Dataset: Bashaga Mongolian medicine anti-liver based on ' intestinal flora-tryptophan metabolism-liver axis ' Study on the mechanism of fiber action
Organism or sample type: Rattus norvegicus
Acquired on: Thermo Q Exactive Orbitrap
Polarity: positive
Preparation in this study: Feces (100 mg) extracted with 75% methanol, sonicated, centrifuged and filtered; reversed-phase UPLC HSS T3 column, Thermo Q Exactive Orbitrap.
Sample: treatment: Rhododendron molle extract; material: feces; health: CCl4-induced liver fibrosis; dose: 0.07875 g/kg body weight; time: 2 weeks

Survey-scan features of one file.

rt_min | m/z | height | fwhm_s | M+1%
9.00 | 406.295 | 6.0e5 | 15 | -
9.00 | 345.706 | 5.8e5 | 28 | -
9.00 | 502.346 | 4.8e5 | 11 | -
9.00 | 285.279 | 3.5e5 | 11 | -
9.00 | 453.336 | 3.4e5 | 11 | -
9.00 | 797.419 | 1.9e5 | 15 | -
9.00 | 140.986 | 1.7e5 | 30 | -
9.00 | 196.017 | 1.7e5 | 28 | -
9.00 | 332.331 | 1.5e5 | 17 | -
9.04 | 432.314 | 1.5e6 | 9 | -
9.04 | 280.235 | 1.4e6 | 22 | -
9.04 | 121.029 | 1.3e6 | 9 | -
9.04 | 301.141 | 1.2e6 | 9 | -
9.04 | 212.143 | 8.2e5 | 11 | -
9.04 | 338.269 | 5.3e5 | 9 | -
9.04 | 429.373 | 5.2e5 | 32 | -
9.04 | 316.285 | 5.2e5 | 15 | -
9.04 | 313.219 | 3.0e5 | 13 | -
9.04 | 326.269 | 2.3e5 | 11 | -
9.04 | 142.987 | 2.1e5 | 41 | -
9.08 | 344.280 | 2.1e6 | 11 | -
9.08 | 301.274 | 1.5e6 | 9 | -
9.08 | 255.232 | 8.1e5 | 9 | -
9.08 | 237.221 | 4.3e5 | 9 | -
9.08 | 219.211 | 4.0e5 | 11 | -
9.08 | 117.960 | 1.9e5 | 52 | -
9.11 | 487.376 | 2.3e6 | 11 | 39
9.11 | 167.143 | 2.2e6 | 9 | -
9.11 | 171.138 | 2.1e6 | 9 | -
9.11 | 157.122 | 1.8e6 | 9 | -
9.11 | 139.112 | 1.7e6 | 9 | -
9.11 | 205.195 | 1.4e6 | 9 | -
9.11 | 121.101 | 1.4e6 | 26 | -
9.11 | 223.206 | 1.3e6 | 9 | -
9.11 | 436.340 | 1.0e6 | 6 | -
9.11 | 109.102 | 8.9e5 | 28 | -
9.11 | 441.242 | 8.5e5 | 6 | -
9.11 | 492.378 | 8.1e5 | 11 | -
9.11 | 380.247 | 7.9e5 | 6 | -
9.11 | 115.076 | 6.4e5 | 9 | -
9.11 | 137.133 | 6.2e5 | 11 | -
9.11 | 111.081 | 5.7e5 | 9 | -
9.11 | 300.253 | 5.2e5 | 19 | -
9.11 | 529.351 | 5.2e5 | 13 | -
9.11 | 645.433 | 5.0e5 | 11 | -
9.11 | 107.086 | 4.7e5 | 32 | -
9.11 | 487.340 | 4.7e5 | 9 | -
9.11 | 649.465 | 4.3e5 | 13 | -
9.11 | 476.346 | 4.2e5 | 15 | -
9.11 | 501.319 | 4.2e5 | 19 | -
9.11 | 447.290 | 4.0e5 | 52 | -
9.11 | 491.335 | 3.7e5 | 9 | -
9.11 | 307.263 | 3.7e5 | 17 | -
9.11 | 517.350 | 3.7e5 | 26 | -
9.11 | 267.268 | 3.2e5 | 13 | -
9.11 | 461.363 | 2.6e5 | 45 | -
9.11 | 605.441 | 2.6e5 | 22 | -
9.11 | 459.310 | 2.1e5 | 36 | -
9.15 | 249.185 | 1.3e6 | 9 | -
9.15 | 263.201 | 1.1e6 | 9 | -
9.15 | 515.278 | 1.0e6 | 9 | -
9.15 | 195.138 | 8.3e5 | 9 | -
9.15 | 149.096 | 7.4e5 | 37 | -
9.15 | 205.159 | 7.2e5 | 9 | -
9.15 | 631.454 | 7.1e5 | 26 | -
9.15 | 647.450 | 6.6e5 | 21 | -
9.15 | 810.556 | 6.6e5 | 9 | -
9.15 | 223.169 | 6.3e5 | 9 | -
9.15 | 503.335 | 6.1e5 | 9 | -
9.15 | 629.438 | 6.0e5 | 13 | -
9.15 | 231.211 | 5.5e5 | 13 | -
9.15 | 228.232 | 5.3e5 | 15 | -
9.15 | 557.381 | 4.9e5 | 23 | -
9.15 | 303.232 | 4.9e5 | 13 | -
9.15 | 805.484 | 4.2e5 | 60 | -
9.15 | 473.362 | 3.8e5 | 56 | -
9.15 | 453.298 | 3.8e5 | 15 | -
9.15 | 289.216 | 3.8e5 | 15 | -
9.15 | 491.373 | 3.7e5 | 58 | -
9.15 | 661.465 | 3.6e5 | 24 | -
9.15 | 140.996 | 3.1e5 | 61 | -
9.15 | 505.351 | 3.1e5 | 21 | -
9.15 | 251.200 | 2.6e5 | 28 | -
9.15 | 511.340 | 2.3e5 | 11 | -
9.15 | 659.353 | 2.2e5 | 13 | -
9.15 | 574.454 | 2.2e5 | 26 | -
9.18 | 443.316 | 2.3e6 | 9 | -
9.18 | 393.315 | 1.2e6 | 45 | 34
9.18 | 328.303 | 1.1e6 | 11 | -
9.18 | 409.383 | 1.0e6 | 69 | 35
9.18 | 423.326 | 9.3e5 | 9 | -
9.18 | 285.242 | 8.4e5 | 21 | -
9.18 | 648.430 | 7.7e5 | 13 | -
9.18 | 419.352 | 4.1e5 | 24 | -
9.18 | 306.279 | 2.2e5 | 17 | -
9.22 | 415.320 | 9.9e5 | 13 | -
9.22 | 397.310 | 8.6e5 | 13 | 38
9.22 | 644.457 | 7.6e5 | 11 | -
9.26 | 504.306 | 2.2e6 | 6 | -
9.26 | 381.351 | 1.7e6 | 62 | 34
9.26 | 450.358 | 1.3e6 | 11 | -
9.26 | 293.211 | 1.1e6 | 13 | -
9.26 | 330.300 | 1.0e6 | 9 | -
9.26 | 325.237 | 6.9e5 | 13 | -
9.26 | 536.376 | 6.7e5 | 17 | -
9.26 | 464.313 | 6.5e5 | 9 | -
9.26 | 347.219 | 6.1e5 | 11 | -
9.26 | 679.476 | 5.3e5 | 23 | -
9.26 | 833.479 | 5.1e5 | 21 | -
9.26 | 832.525 | 3.9e5 | 13 | -
9.26 | 404.249 | 3.6e5 | 36 | -
9.26 | 558.385 | 2.7e5 | 54 | -
9.29 | 191.179 | 2.5e6 | 13 | 15
9.29 | 157.122 | 2.5e6 | 9 | -
9.29 | 139.112 | 2.4e6 | 9 | -
9.29 | 427.321 | 2.0e6 | 9 | -
9.29 | 639.486 | 2.0e6 | 9 | 31
9.29 | 143.107 | 1.7e6 | 9 | -
9.29 | 241.216 | 1.6e6 | 9 | -
9.29 | 357.300 | 1.4e6 | 11 | -
9.29 | 600.432 | 1.2e6 | 9 | -
9.29 | 125.096 | 1.2e6 | 9 | -
9.29 | 129.091 | 1.2e6 | 11 | -
9.29 | 339.289 | 9.3e5 | 11 | -
9.29 | 286.274 | 8.7e5 | 9 | -
9.29 | 199.206 | 8.2e5 | 17 | -
9.29 | 471.345 | 8.1e5 | 13 | -
9.29 | 307.227 | 8.1e5 | 11 | -
9.29 | 123.117 | 8.1e5 | 13 | -
9.29 | 498.145 | 6.7e5 | 13 | -
9.29 | 437.221 | 6.7e5 | 13 | -
9.29 | 515.371 | 6.6e5 | 13 | -
9.29 | 481.293 | 6.4e5 | 9 | -
9.29 | 372.290 | 5.7e5 | 13 | -
9.29 | 349.273 | 5.5e5 | 13 | -
9.29 | 115.076 | 5.2e5 | 9 | -
9.29 | 659.450 | 5.0e5 | 15 | -
9.29 | 151.148 | 4.8e5 | 21 | -
9.29 | 395.223 | 4.1e5 | 17 | -
9.29 | 200.225 | 2.8e5 | 84 | -
9.29 | 769.423 | 2.2e5 | 19 | -
9.33 | 414.358 | 1.2e6 | 13 | -
9.33 | 412.415 | 7.9e5 | 11 | -
9.33 | 634.452 | 6.3e5 | 11 | 34
9.33 | 486.364 | 4.5e5 | 9 | -
9.33 | 327.251 | 4.0e5 | 19 | -
9.36 | 203.143 | 2.0e6 | 9 | -
9.36 | 556.406 | 2.0e6 | 9 | -
9.36 | 697.521 | 1.3e6 | 9 | -
9.36 | 590.426 | 8.5e5 | 13 | -
9.36 | 455.352 | 8.1e5 | 11 | -
9.36 | 145.101 | 7.2e5 | 13 | -
9.36 | 381.315 | 6.4e5 | 11 | -
9.36 | 435.347 | 5.7e5 | 15 | -
9.36 | 553.408 | 5.3e5 | 30 | -
9.36 | 358.282 | 5.0e5 | 11 | -
9.36 | 131.086 | 4.4e5 | 19 | -
9.36 | 359.703 | 4.3e5 | 17 | -
9.36 | 417.300 | 3.0e5 | 9 | -
9.36 | 827.465 | 2.0e5 | 26 | -
9.40 | 189.164 | 2.4e6 | 9 | -
9.40 | 313.252 | 1.9e6 | 6 | -
9.40 | 385.310 | 1.9e6 | 9 | -
9.40 | 331.263 | 1.9e6 | 6 | -
9.40 | 219.174 | 1.8e6 | 9 | -
9.40 | 203.180 | 1.8e6 | 9 | -
9.40 | 259.206 | 1.6e6 | 6 | -
9.40 | 175.148 | 1.5e6 | 11 | -
9.40 | 371.240 | 1.4e6 | 19 | 24
9.40 | 327.268 | 1.3e6 | 6 | -
9.40 | 217.195 | 1.2e6 | 11 | -
9.40 | 133.101 | 1.1e6 | 11 | -
9.40 | 231.174 | 1.1e6 | 9 | -
9.40 | 215.179 | 1.0e6 | 9 | -
9.40 | 205.159 | 9.4e5 | 9 | -
9.40 | 207.174 | 9.1e5 | 11 | -
9.40 | 468.383 | 8.9e5 | 9 | -
9.40 | 405.299 | 8.6e5 | 15 | 26
9.40 | 457.330 | 8.5e5 | 11 | -
9.40 | 303.701 | 8.3e5 | 6 | -
9.40 | 173.133 | 7.1e5 | 13 | -
9.40 | 233.190 | 6.8e5 | 9 | -
9.40 | 159.117 | 6.8e5 | 17 | -
9.40 | 187.148 | 6.8e5 | 11 | -
9.40 | 338.269 | 6.7e5 | 9 | -
9.40 | 201.164 | 6.6e5 | 11 | -
9.40 | 531.366 | 6.4e5 | 19 | -
9.40 | 119.086 | 5.8e5 | 13 | -
9.40 | 191.143 | 5.0e5 | 13 | -
9.40 | 551.395 | 5.0e5 | 9 | -
9.40 | 231.211 | 4.8e5 | 6 | -
9.40 | 546.401 | 4.3e5 | 13 | -
9.40 | 299.273 | 4.2e5 | 9 | -
9.40 | 515.335 | 3.8e5 | 9 | -
9.40 | 485.324 | 3.1e5 | 15 | -
9.40 | 493.350 | 2.5e5 | 21 | -
9.40 | 343.296 | 2.4e5 | 17 | -
9.43 | 512.380 | 2.2e6 | 11 | -
9.43 | 437.303 | 1.4e6 | 6 | -
9.43 | 375.289 | 9.1e5 | 9 | -
